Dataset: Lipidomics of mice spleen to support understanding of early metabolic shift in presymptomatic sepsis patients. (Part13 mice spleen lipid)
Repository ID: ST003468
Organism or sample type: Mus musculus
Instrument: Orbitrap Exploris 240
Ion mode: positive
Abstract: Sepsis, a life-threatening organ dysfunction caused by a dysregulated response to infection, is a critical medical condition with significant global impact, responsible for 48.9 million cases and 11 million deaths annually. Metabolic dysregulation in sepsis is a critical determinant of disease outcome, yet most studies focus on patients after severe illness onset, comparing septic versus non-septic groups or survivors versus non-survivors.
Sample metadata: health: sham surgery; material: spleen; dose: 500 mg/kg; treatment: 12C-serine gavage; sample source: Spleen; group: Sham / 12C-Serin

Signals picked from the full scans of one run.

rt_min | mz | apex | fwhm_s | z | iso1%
14.34 | 765.522 | 4.6e5 | 3 | 1 | 56
14.34 | 1011.324 | 4.5e5 | 3 | 1 | 97
14.34 | 1010.324 | 4.1e5 | 3 | - | -
14.34 | 800.655 | 3.8e5 | 4 | 1 | 65
14.34 | 786.640 | 3.5e5 | 3 | - | -
14.34 | 1146.266 | 3.1e5 | 10 | 1 | 59
14.34 | 727.567 | 2.9e5 | 3 | 1 | 75
14.34 | 1282.306 | 2.6e5 | 3 | - | -
14.36 | 774.357 | 4.9e5 | 3 | - | -
14.36 | 941.699 | 2.1e5 | 7 | 2 | 112
14.38 | 1476.242 | 3.6e5 | 31 | - | -
14.39 | 1318.232 | 1.7e6 | 3 | 1 | 95
14.39 | 870.695 | 8.8e5 | 6 | 1 | 56
14.39 | 772.274 | 8.3e5 | 4 | - | -
14.39 | 693.689 | 8.0e5 | 4 | 1 | 52
14.39 | 773.274 | 6.6e5 | 3 | 1 | 71
14.39 | 749.750 | 4.9e5 | 3 | 1 | 41
14.39 | 706.682 | 4.8e5 | 3 | - | -
14.39 | 735.734 | 3.7e5 | 4 | 1 | 61
14.39 | 1296.261 | 3.2e5 | 3 | 1 | 104
14.39 | 738.597 | 2.7e5 | 3 | - | -
14.39 | 732.582 | 2.7e5 | 3 | 1 | 45
14.39 | 692.664 | 2.7e5 | 4 | - | -
14.40 | 958.808 | 3.2e5 | 7 | 1 | 61
14.41 | 892.244 | 1.4e6 | 4 | 1 | 85
14.41 | 909.714 | 3.6e5 | 6 | 1 | 59
14.41 | 1233.275 | 3.4e5 | 4 | 1 | 87
14.41 | 1177.211 | 3.2e5 | 6 | - | -
14.41 | 1369.270 | 2.4e5 | 10 | - | -
14.41 | 1179.209 | 2.2e5 | 3 | - | -
14.41 | 960.821 | 2.1e5 | 7 | - | -
14.42 | 695.703 | 1.9e6 | 3 | 1 | 49
14.42 | 604.603 | 1.9e6 | 3 | 1 | 45
14.42 | 660.570 | 5.7e5 | 3 | 1 | 37
14.42 | 794.686 | 5.5e5 | 3 | 1 | 39
14.42 | 850.655 | 5.3e5 | 4 | 1 | 64
14.42 | 1480.241 | 3.5e5 | 25 | - | -
14.42 | 681.689 | 3.1e5 | 3 | - | -
14.42 | 933.715 | 3.1e5 | 8 | - | -
14.42 | 904.759 | 3.1e5 | 8 | 1 | 68
14.42 | 1232.274 | 2.7e5 | 3 | - | -
14.42 | 1354.255 | 2.6e5 | 14 | 1 | 124
14.42 | 896.651 | 2.2e5 | 3 | - | -
14.43 | 907.699 | 2.8e5 | 8 | 1 | 65
14.43 | 902.663 | 2.4e5 | 6 | - | -
14.44 | 1206.294 | 2.1e6 | 5 | 1 | 111
14.44 | 906.260 | 1.5e6 | 4 | 1 | 81
14.44 | 1263.357 | 1.1e6 | 4 | 1 | 100
14.44 | 1262.355 | 7.0e5 | 5 | - | -
14.44 | 902.744 | 4.8e5 | 8 | 1 | 61
14.44 | 935.730 | 3.5e5 | 8 | 1 | 54
14.44 | 897.667 | 2.4e5 | 12 | 2 | 114
14.44 | 920.190 | 2.2e5 | 6 | - | -
14.45 | 1371.558 | 6.2e5 | 4 | - | -
14.45 | 930.775 | 4.9e5 | 9 | 1 | 55
14.45 | 674.646 | 3.3e5 | 3 | - | -
14.45 | 1441.457 | 3.1e5 | 3 | - | -
14.45 | 1100.212 | 2.4e5 | 8 | - | -
14.45 | 426.343 | 2.2e5 | 9 | - | -
14.45 | 759.226 | 2.2e5 | 17 | - | -
14.46 | 1369.165 | 1.7e6 | 4 | 1 | 96
14.46 | 1382.290 | 1.7e6 | 25 | 1 | 127
14.46 | 1369.209 | 1.4e6 | 3 | 1 | 100
14.46 | 1390.311 | 1.3e6 | 4 | 1 | 116
14.46 | 1409.409 | 1.3e6 | 4 | - | -
14.46 | 1368.165 | 1.2e6 | 4 | - | -
14.46 | 1371.601 | 1.0e6 | 4 | - | -
14.46 | 1368.603 | 9.2e5 | 4 | - | -
14.46 | 1389.306 | 8.7e5 | 4 | - | -
14.46 | 1395.398 | 8.2e5 | 4 | - | -
14.46 | 928.760 | 6.6e5 | 6 | 1 | 64
14.46 | 1369.104 | 6.2e5 | 3 | 2 | 210
14.46 | 299.062 | 5.8e5 | 4 | - | -
14.46 | 1477.243 | 5.7e5 | 22 | 1 | 106
14.46 | 355.070 | 5.4e5 | 3 | - | -
14.46 | 359.028 | 4.6e5 | 3 | - | -
14.46 | 1369.667 | 4.6e5 | 3 | - | -
14.46 | 1112.343 | 4.5e5 | 3 | 1 | 96
14.46 | 1126.391 | 4.0e5 | 3 | 1 | 95
14.46 | 1373.600 | 4.0e5 | 3 | - | -
14.46 | 1333.347 | 3.8e5 | 4 | 1 | 120
14.46 | 1353.365 | 3.1e5 | 3 | 1 | 104
14.46 | 268.978 | 3.0e5 | 3 | - | -
14.46 | 777.235 | 2.6e5 | 5 | - | -
14.46 | 1481.242 | 2.4e5 | 18 | 1 | 64
14.46 | 283.175 | 2.4e5 | 114 | - | -
14.46 | 342.603 | 2.3e5 | 3 | - | -
14.46 | 1438.458 | 2.3e5 | 3 | 1 | 135
14.46 | 1422.396 | 2.3e5 | 3 | - | -
14.46 | 569.434 | 2.2e5 | 16 | - | -
14.46 | 220.935 | 2.2e5 | 22 | - | -
14.47 | 1335.343 | 7.5e5 | 3 | 1 | 81
14.47 | 818.264 | 4.4e5 | 5 | - | -
14.47 | 681.484 | 2.6e5 | 38 | - | -
14.47 | 593.598 | 2.5e5 | 34 | - | -
14.47 | 344.228 | 2.4e5 | 10 | - | -
14.47 | 1333.221 | 2.3e5 | 16 | - | -
14.47 | 459.362 | 2.2e5 | 5 | - | -
14.47 | 839.624 | 2.1e5 | 9 | 2 | 61
14.47 | 1099.360 | 2.1e5 | 3 | - | -
14.47 | 934.719 | 2.0e5 | 8 | - | -
14.49 | 829.716 | 3.9e5 | 6 | - | -
14.49 | 1101.213 | 2.7e5 | 6 | 1 | 89
14.49 | 950.286 | 2.4e5 | 2 | - | -
14.49 | 759.567 | 2.2e5 | 6 | - | -
14.49 | 700.254 | 2.1e5 | 3 | - | -
14.49 | 584.473 | 2.0e5 | 19 | - | -
14.50 | 781.581 | 2.4e5 | 9 | - | -
14.51 | 984.823 | 2.1e5 | 9 | 1 | 60
14.52 | 830.699 | 3.1e5 | 7 | 1 | 50
14.53 | 1040.245 | 3.9e5 | 3 | 1 | 87
14.53 | 1297.285 | 2.7e5 | 13 | 1 | 60
14.53 | 1294.285 | 2.3e5 | 14 | - | -
14.54 | 1234.365 | 2.1e5 | 3 | 1 | 112
14.55 | 1324.322 | 2.2e6 | 18 | 1 | 78
14.55 | 1327.322 | 6.5e5 | 17 | - | -
14.56 | 592.676 | 8.8e5 | 4 | 1 | 46
14.56 | 656.583 | 4.8e5 | 6 | 1 | 48
14.56 | 804.684 | 2.2e5 | 5 | 1 | 43
14.57 | 672.627 | 1.0e6 | 3 | 1 | 51
14.57 | 963.323 | 4.4e5 | 3 | 1 | 92
14.57 | 723.734 | 4.3e5 | 3 | 1 | 63
14.57 | 962.322 | 4.2e5 | 4 | - | -
14.57 | 1295.285 | 2.9e5 | 16 | - | -
14.57 | 661.538 | 2.5e5 | 5 | 1 | 38
14.57 | 712.645 | 2.1e5 | 5 | 1 | 46
14.58 | 650.645 | 2.1e6 | 3 | 1 | 48
14.58 | 1322.323 | 1.8e6 | 13 | 1 | 117
14.58 | 1326.323 | 1.1e6 | 18 | - | -
14.58 | 1358.314 | 8.1e5 | 7 | 1 | 73
14.58 | 1308.300 | 3.0e5 | 18 | - | -
14.59 | 890.319 | 1.7e6 | 3 | 1 | 80
14.59 | 1230.403 | 1.2e6 | 4 | 1 | 101
14.59 | 682.599 | 6.8e5 | 4 | 1 | 54
14.59 | 687.553 | 3.4e5 | 4 | - | -
14.59 | 912.766 | 2.7e5 | 9 | - | -
14.59 | 844.278 | 2.5e5 | 4 | 1 | 75
14.59 | 738.661 | 2.3e5 | 4 | - | -
14.59 | 269.226 | 2.1e5 | 3 | - | -
14.61 | 1216.401 | 1.0e6 | 3 | 1 | 112
14.61 | 708.614 | 7.5e5 | 5 | 1 | 52
14.61 | 1229.401 | 6.8e5 | 4 | - | -
14.61 | 840.707 | 4.7e5 | 3 | 1 | 46
14.61 | 624.629 | 3.5e5 | 4 | 1 | 49
14.61 | 1431.378 | 2.3e5 | 3 | - | -
14.61 | 1215.386 | 2.3e5 | 4 | - | -
14.61 | 729.542 | 2.1e5 | 4 | - | -
14.62 | 713.569 | 4.6e5 | 3 | 1 | 31
14.62 | 833.280 | 3.2e5 | 3 | 1 | 77
14.62 | 944.792 | 2.8e5 | 7 | 1 | 74
14.62 | 764.676 | 2.6e5 | 6 | 1 | 55
14.62 | 966.813 | 2.5e5 | 10 | 1 | 78
14.62 | 1355.337 | 2.3e5 | 4 | - | -
14.63 | 1204.314 | 1.4e6 | 3 | 1 | 115
14.63 | 1262.361 | 1.2e6 | 5 | 1 | 109
14.63 | 1131.334 | 3.6e5 | 3 | 1 | 99
14.63 | 832.280 | 3.3e5 | 3 | - | -
14.63 | 1130.333 | 3.1e5 | 4 | - | -
14.63 | 1248.336 | 2.3e5 | 5 | 1 | 97
14.64 | 1260.377 | 3.8e5 | 3 | 1 | 123
14.64 | 662.646 | 2.4e5 | 4 | - | -
14.65 | 1085.346 | 2.7e5 | 3 | 1 | 103
14.65 | 1084.345 | 2.4e5 | 3 | - | -
14.65 | 734.629 | 2.1e5 | 6 | 1 | 57
14.67 | 636.629 | 1.9e6 | 4 | 1 | 48
14.67 | 658.612 | 1.4e6 | 3 | 1 | 52
14.67 | 1057.277 | 8.8e5 | 4 | 1 | 88
14.67 | 1056.277 | 7.9e5 | 4 | - | -
14.67 | 288.922 | 7.2e5 | 55 | - | -
14.67 | 709.718 | 7.0e5 | 4 | 1 | 43
14.67 | 888.729 | 6.6e5 | 7 | 1 | 55
14.67 | 618.619 | 6.6e5 | 4 | 1 | 47
14.67 | 278.893 | 2.3e5 | 26 | - | -
14.67 | 674.586 | 2.2e5 | 3 | - | -
14.68 | 1484.437 | 1.8e6 | 5 | 1 | 122
14.68 | 1443.166 | 9.2e5 | 3 | 1 | 100
14.68 | 1443.640 | 7.6e5 | 3 | 1 | 116
14.68 | 1483.427 | 6.5e5 | 4 | - | -
14.68 | 1442.166 | 5.8e5 | 3 | - | -
14.68 | 1463.328 | 5.0e5 | 3 | 1 | 143
14.68 | 1469.425 | 4.3e5 | 4 | - | -
14.68 | 1429.368 | 3.6e5 | 3 | 1 | 64
14.68 | 1412.371 | 3.4e5 | 9 | - | -
14.68 | 1407.362 | 3.4e5 | 3 | - | -
14.68 | 1409.369 | 3.4e5 | 3 | 1 | 94
14.68 | 1443.100 | 3.1e5 | 3 | 1 | 95
14.68 | 1427.378 | 2.3e5 | 3 | - | -
14.68 | 396.332 | 2.1e5 | 18 | - | -
14.68 | 355.070 | 2.1e5 | 5 | - | -
14.69 | 910.753 | 3.2e5 | 5 | 1 | 58
14.69 | 878.744 | 2.2e5 | 7 | 1 | 69
14.70 | 1416.277 | 7.0e5 | 18 | 1 | 133
14.70 | 846.695 | 6.6e5 | 5 | 1 | 57
14.70 | 915.706 | 2.1e5 | 9 | 1 | 56
14.73 | 872.709 | 3.9e5 | 10 | 1 | 65
14.75 | 1356.317 | 5.0e5 | 16 | 1 | 124
14.75 | 1413.374 | 3.3e5 | 29 | 1 | 123
14.75 | 996.310 | 3.2e5 | 3 | 1 | 83
14.75 | 1200.410 | 2.7e5 | 4 | 1 | 111
14.75 | 1361.307 | 2.6e5 | 8 | 1 | 51
